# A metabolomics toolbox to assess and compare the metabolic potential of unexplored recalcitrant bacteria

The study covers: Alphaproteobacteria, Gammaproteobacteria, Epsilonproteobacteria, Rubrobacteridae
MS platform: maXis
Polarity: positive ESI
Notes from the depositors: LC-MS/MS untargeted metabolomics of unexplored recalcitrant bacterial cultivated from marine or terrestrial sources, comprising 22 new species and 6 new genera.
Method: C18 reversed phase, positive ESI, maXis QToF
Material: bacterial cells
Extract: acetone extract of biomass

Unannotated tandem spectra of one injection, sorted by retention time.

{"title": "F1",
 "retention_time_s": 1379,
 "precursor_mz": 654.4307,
 "Mz": [654.4302],
 "intensity": [100.0]}

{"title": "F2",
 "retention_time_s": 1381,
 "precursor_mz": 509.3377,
 "Mz": [509.3376, 507.3288, 304.9732, 265.9638],
 "intensity": [100.0, 4.1, 2.9, 2.9]}

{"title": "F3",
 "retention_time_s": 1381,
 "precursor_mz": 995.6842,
 "Mz": [995.6846, 90.9774],
 "intensity": [100.0, 4.8]}

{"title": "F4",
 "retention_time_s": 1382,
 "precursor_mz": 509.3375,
 "Mz": [509.3370, 507.3295, 304.9734, 265.9623, 129.9875, 85.9972],
 "intensity": [100.0, 4.1, 2.8, 3.7, 1.7, 1.4]}

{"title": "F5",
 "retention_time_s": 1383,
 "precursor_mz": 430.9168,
 "Mz": [429.3191, 226.9518, 158.9643, 90.9768],
 "intensity": [18.4, 100.0, 96.6, 68.6]}

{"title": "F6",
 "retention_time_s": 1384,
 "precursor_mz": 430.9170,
 "Mz": [429.3187, 227.9553, 226.9516, 158.9643, 90.9767],
 "intensity": [19.6, 4.4, 97.6, 100.0, 71.0]}

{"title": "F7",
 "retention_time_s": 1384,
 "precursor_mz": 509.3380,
 "Mz": [509.3369, 507.3282, 304.9743, 265.9625, 129.9877],
 "intensity": [100.0, 5.7, 4.2, 4.8, 2.4]}

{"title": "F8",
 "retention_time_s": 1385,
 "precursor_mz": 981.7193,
 "Mz": [981.7198, 979.7050, 265.9627, 226.9518, 158.9634, 129.9876, 90.9768],
 "intensity": [100.0, 17.8, 6.8, 8.4, 4.3, 5.8, 8.4]}

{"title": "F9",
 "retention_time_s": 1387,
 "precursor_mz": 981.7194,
 "Mz": [981.7197, 979.7038, 265.9630, 226.9526, 129.9866, 90.9763],
 "intensity": [100.0, 30.9, 5.0, 7.7, 5.8, 6.0]}

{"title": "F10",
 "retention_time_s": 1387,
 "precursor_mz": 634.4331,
 "Mz": [634.4334, 632.4244, 430.9136, 362.9267, 294.9388, 227.9565, 226.9514, 158.9637, 90.9767],
 "intensity": [100.0, 2.9, 6.8, 16.0, 5.8, 2.2, 68.5, 7.2, 28.8]}

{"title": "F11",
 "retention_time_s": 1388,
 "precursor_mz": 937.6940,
 "Mz": [937.6939, 935.6799, 430.9159, 362.9257, 226.9515, 90.9767],
 "intensity": [100.0, 24.0, 5.2, 4.7, 8.8, 8.6]}

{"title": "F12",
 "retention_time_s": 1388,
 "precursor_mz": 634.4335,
 "Mz": [634.4335, 632.9228, 632.4242, 430.9150, 362.9277, 294.9385, 227.9541, 226.9519, 158.9646, 90.9766],
 "intensity": [100.0, 2.0, 1.5, 4.6, 13.5, 3.7, 1.5, 64.2, 6.2, 18.8]}

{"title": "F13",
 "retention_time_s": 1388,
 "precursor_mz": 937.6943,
 "Mz": [937.6938, 935.6777, 362.9278, 265.9649, 226.9515, 158.9636, 90.9769],
 "intensity": [100.0, 33.6, 5.0, 4.4, 5.9, 3.9, 5.7]}

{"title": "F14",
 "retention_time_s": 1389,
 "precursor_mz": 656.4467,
 "Mz": [656.4467, 654.9346, 654.4335, 226.9513],
 "intensity": [100.0, 3.3, 2.7, 3.9]}

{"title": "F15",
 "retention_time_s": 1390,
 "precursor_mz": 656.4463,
 "Mz": [656.4470, 654.9344, 226.9525],
 "intensity": [100.0, 1.8, 2.5]}

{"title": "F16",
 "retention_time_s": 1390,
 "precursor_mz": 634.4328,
 "Mz": [634.4334, 430.9136, 362.9270, 294.9397, 227.9548, 226.9519, 158.9642, 90.9767],
 "intensity": [100.0, 4.9, 15.6, 5.2, 2.6, 57.4, 5.4, 26.6]}

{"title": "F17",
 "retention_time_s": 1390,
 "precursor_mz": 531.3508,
 "Mz": [531.3499, 226.9514, 90.9769],
 "intensity": [100.0, 7.1, 3.1]}

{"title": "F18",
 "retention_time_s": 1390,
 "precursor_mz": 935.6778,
 "Mz": [935.6783, 226.9525, 90.9774],
 "intensity": [100.0, 8.7, 7.7]}

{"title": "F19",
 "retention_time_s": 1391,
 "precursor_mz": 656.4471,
 "Mz": [656.4464, 655.9409, 655.4385],
 "intensity": [100.0, 31.4, 38.7]}

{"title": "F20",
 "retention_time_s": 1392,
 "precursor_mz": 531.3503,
 "Mz": [531.3861, 531.3499, 530.8784, 530.3790],
 "intensity": [12.3, 100.0, 6.7, 10.8]}

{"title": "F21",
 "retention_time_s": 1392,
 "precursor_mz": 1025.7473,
 "Mz": [1025.7458, 1023.7315],
 "intensity": [100.0, 40.3]}

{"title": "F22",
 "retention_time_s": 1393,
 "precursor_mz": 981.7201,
 "Mz": [981.7205, 979.7053, 226.9513, 158.9645, 129.9876, 90.9767],
 "intensity": [100.0, 40.5, 2.8, 1.6, 3.0, 2.1]}

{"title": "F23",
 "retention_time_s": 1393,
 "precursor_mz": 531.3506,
 "Mz": [531.3503, 226.9521, 90.9761],
 "intensity": [100.0, 3.4, 3.1]}

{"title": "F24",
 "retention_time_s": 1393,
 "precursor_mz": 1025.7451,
 "Mz": [1025.7469, 1023.7308, 226.9516, 90.9772],
 "intensity": [100.0, 39.5, 3.9, 4.7]}

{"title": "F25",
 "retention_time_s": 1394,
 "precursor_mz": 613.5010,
 "Mz": [613.5013, 611.9146, 611.4131],
 "intensity": [100.0, 18.0, 19.2]}

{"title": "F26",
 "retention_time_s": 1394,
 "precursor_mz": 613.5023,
 "Mz": [613.5015, 611.9155, 611.4144],
 "intensity": [100.0, 18.2, 18.0]}

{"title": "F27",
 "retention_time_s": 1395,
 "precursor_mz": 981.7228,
 "Mz": [981.7200, 979.7053, 265.9640, 226.9515, 129.9882, 90.9768],
 "intensity": [100.0, 42.7, 2.7, 3.6, 2.9, 4.6]}

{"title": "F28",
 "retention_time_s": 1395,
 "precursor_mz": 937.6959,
 "Mz": [937.6950, 935.6806, 362.9293, 265.9631, 226.9517, 158.9650, 129.9885, 90.9768],
 "intensity": [100.0, 31.5, 2.6, 2.6, 5.1, 2.2, 1.8, 3.6]}

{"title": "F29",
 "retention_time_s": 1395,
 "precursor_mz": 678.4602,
 "Mz": [678.4593, 613.4244, 612.9237, 612.4185, 611.9136, 611.4127, 226.9518],
 "intensity": [100.0, 2.2, 8.7, 11.5, 4.1, 6.6, 2.3]}

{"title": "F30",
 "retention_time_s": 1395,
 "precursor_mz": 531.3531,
 "Mz": [531.3509, 226.9509, 90.9769],
 "intensity": [100.0, 6.9, 4.1]}

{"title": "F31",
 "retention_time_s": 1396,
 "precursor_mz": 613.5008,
 "Mz": [613.5016, 611.9164, 611.4138],
 "intensity": [100.0, 12.3, 13.5]}

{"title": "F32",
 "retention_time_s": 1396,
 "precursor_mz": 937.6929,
 "Mz": [937.6953, 935.6800, 362.9275, 265.9642, 226.9518, 158.9644, 90.9768],
 "intensity": [100.0, 46.0, 3.8, 3.4, 4.4, 2.6, 4.0]}

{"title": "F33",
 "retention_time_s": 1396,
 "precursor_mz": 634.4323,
 "Mz": [634.4337, 430.9132, 362.9265, 294.9394, 227.9560, 226.9517, 158.9647, 90.9768],
 "intensity": [100.0, 3.7, 10.5, 3.4, 1.5, 35.2, 3.2, 17.2]}

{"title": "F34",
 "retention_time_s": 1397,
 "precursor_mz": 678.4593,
 "Mz": [678.4591, 643.4385, 612.9218, 612.4200, 611.9147, 611.4119],
 "intensity": [100.0, 2.3, 7.8, 11.6, 4.1, 3.9]}

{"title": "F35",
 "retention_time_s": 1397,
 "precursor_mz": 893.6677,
 "Mz": [893.6680, 891.6534, 362.9255, 265.9635, 226.9512, 158.9645, 90.9765],
 "intensity": [100.0, 31.2, 3.6, 5.3, 9.2, 3.2, 7.0]}

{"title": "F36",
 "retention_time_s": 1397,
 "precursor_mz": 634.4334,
 "Mz": [634.4326, 430.9152, 362.9265, 294.9396, 226.9515, 158.9645, 90.9768],
 "intensity": [100.0, 1.9, 7.8, 3.1, 28.8, 3.0, 10.2]}

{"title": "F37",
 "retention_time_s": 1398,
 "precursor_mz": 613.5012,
 "Mz": [613.5005, 611.9149, 611.4118],
 "intensity": [100.0, 19.8, 24.5]}

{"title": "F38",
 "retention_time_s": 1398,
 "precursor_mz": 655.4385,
 "Mz": [655.4378, 653.4986, 621.4261, 589.3981, 265.9635, 226.9518, 90.9764],
 "intensity": [100.0, 3.6, 2.7, 1.9, 2.1, 3.0, 2.3]}

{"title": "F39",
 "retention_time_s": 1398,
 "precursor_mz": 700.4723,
 "Mz": [700.4702, 634.9340, 634.4313, 633.9274, 633.4233, 430.9127, 362.9267, 226.9512, 158.9641, 90.9764],
 "intensity": [100.0, 9.9, 16.4, 6.1, 7.0, 7.4, 19.0, 30.1, 8.3, 19.6]}

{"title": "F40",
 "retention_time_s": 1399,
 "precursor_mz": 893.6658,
 "Mz": [893.6660, 891.6509, 265.9619, 226.9511, 129.9876, 90.9763],
 "intensity": [100.0, 47.6, 5.8, 16.4, 4.6, 10.3]}

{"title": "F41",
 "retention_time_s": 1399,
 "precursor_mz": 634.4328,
 "Mz": [634.4324, 430.9120, 362.9262, 294.9379, 227.9547, 226.9512, 158.9638, 90.9767],
 "intensity": [100.0, 1.8, 6.0, 2.0, 1.3, 31.1, 3.2, 9.5]}

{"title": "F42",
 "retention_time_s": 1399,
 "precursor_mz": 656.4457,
 "Mz": [656.4453, 226.9519, 90.9768],
 "intensity": [100.0, 2.0, 1.4]}

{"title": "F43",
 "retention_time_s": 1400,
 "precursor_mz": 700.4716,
 "Mz": [700.4727, 634.9348, 634.4324, 633.4268, 430.9120, 362.9269, 294.9394, 226.9510, 158.9641, 90.9767],
 "intensity": [100.0, 12.2, 19.7, 9.1, 10.9, 20.6, 6.6, 36.2, 9.8, 23.2]}

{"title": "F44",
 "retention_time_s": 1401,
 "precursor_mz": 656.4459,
 "Mz": [656.4456, 309.2771, 226.9509, 90.9772],
 "intensity": [100.0, 0.7, 1.1, 0.7]}

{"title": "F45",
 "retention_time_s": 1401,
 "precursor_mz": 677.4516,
 "Mz": [677.4515, 643.9415, 643.4373, 612.4196, 611.4108],
 "intensity": [100.0, 2.7, 5.8, 2.9, 2.2]}

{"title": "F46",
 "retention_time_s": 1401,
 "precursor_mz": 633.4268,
 "Mz": [633.4254, 430.9136, 362.9261, 294.9403, 226.9514, 158.9639, 90.9766],
 "intensity": [100.0, 6.8, 16.7, 7.9, 73.6, 7.3, 32.2]}

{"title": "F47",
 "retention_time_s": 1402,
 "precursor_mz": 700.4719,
 "Mz": [700.4711, 634.9350, 634.4304, 633.9244, 633.4252, 430.9138, 362.9265, 226.9514, 158.9637, 90.9766],
 "intensity": [100.0, 4.8, 6.4, 4.6, 4.7, 9.7, 25.9, 35.2, 7.7, 19.4]}

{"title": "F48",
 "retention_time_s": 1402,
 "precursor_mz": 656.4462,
 "Mz": [656.4456, 309.2778, 307.2631, 265.9612, 226.9516, 90.9768],
 "intensity": [100.0, 0.8, 0.6, 0.6, 1.7, 0.7]}

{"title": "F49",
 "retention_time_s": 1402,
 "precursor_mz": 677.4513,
 "Mz": [677.4515, 643.4404, 612.4191, 309.2806, 307.2631, 226.9516],
 "intensity": [100.0, 2.2, 2.4, 2.6, 1.9, 2.1]}

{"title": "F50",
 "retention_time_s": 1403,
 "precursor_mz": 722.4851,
 "Mz": [722.4850, 657.4483, 656.9474, 656.4458, 655.9373, 655.4365, 226.9513, 158.9634, 90.9769],
 "intensity": [100.0, 4.7, 13.1, 24.0, 4.0, 6.8, 7.4, 3.4, 4.2]}

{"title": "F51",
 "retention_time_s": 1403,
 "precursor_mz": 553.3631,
 "Mz": [553.3638, 551.3544, 226.9499],
 "intensity": [100.0, 10.7, 6.7]}

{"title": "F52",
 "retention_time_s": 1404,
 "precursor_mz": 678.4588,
 "Mz": [678.4589, 612.9211, 612.4214, 611.4128, 307.2626, 226.9516],
 "intensity": [100.0, 0.6, 0.8, 1.1, 0.8, 0.7]}

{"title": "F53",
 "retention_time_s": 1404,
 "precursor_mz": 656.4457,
 "Mz": [656.4457, 589.3992, 265.9612, 226.9513, 90.9767],
 "intensity": [100.0, 0.9, 1.3, 2.2, 1.0]}

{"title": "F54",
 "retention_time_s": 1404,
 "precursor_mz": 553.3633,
 "Mz": [553.3617, 551.3544, 265.9625, 226.9520, 158.9642, 90.9766],
 "intensity": [100.0, 6.7, 3.0, 4.6, 3.0, 2.7]}

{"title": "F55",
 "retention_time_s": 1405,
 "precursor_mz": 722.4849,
 "Mz": [722.4847, 656.9482, 656.4437, 655.9422, 655.4348, 430.9121, 265.9620, 226.9503, 90.9770],
 "intensity": [100.0, 9.9, 9.0, 3.9, 5.9, 4.0, 4.0, 6.8, 6.3]}

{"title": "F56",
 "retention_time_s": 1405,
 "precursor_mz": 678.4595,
 "Mz": [678.4595, 612.4210, 611.9183, 611.4102, 309.2782, 307.2624, 226.9516],
 "intensity": [100.0, 0.8, 0.5, 1.0, 1.1, 0.8, 0.7]}

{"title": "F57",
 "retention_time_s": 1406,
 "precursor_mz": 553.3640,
 "Mz": [553.3630, 551.3549, 226.9516, 90.9770],
 "intensity": [100.0, 4.9, 3.5, 2.3]}

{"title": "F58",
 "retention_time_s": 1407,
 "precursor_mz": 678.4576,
 "Mz": [678.4580, 611.4123, 309.2795, 307.2644, 226.9519],
 "intensity": [100.0, 0.7, 1.0, 1.0, 0.6]}

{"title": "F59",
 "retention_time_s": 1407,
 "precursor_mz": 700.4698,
 "Mz": [700.4714, 634.9368, 634.4335, 633.4272, 430.9149, 362.9261, 294.9379, 226.9514, 158.9640, 90.9763],
 "intensity": [100.0, 1.5, 2.7, 1.7, 5.2, 10.4, 3.2, 20.3, 4.4, 13.2]}

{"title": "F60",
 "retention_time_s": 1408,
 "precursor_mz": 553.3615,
 "Mz": [553.3631, 551.3546, 226.9514, 90.9772],
 "intensity": [100.0, 6.0, 4.0, 2.7]}
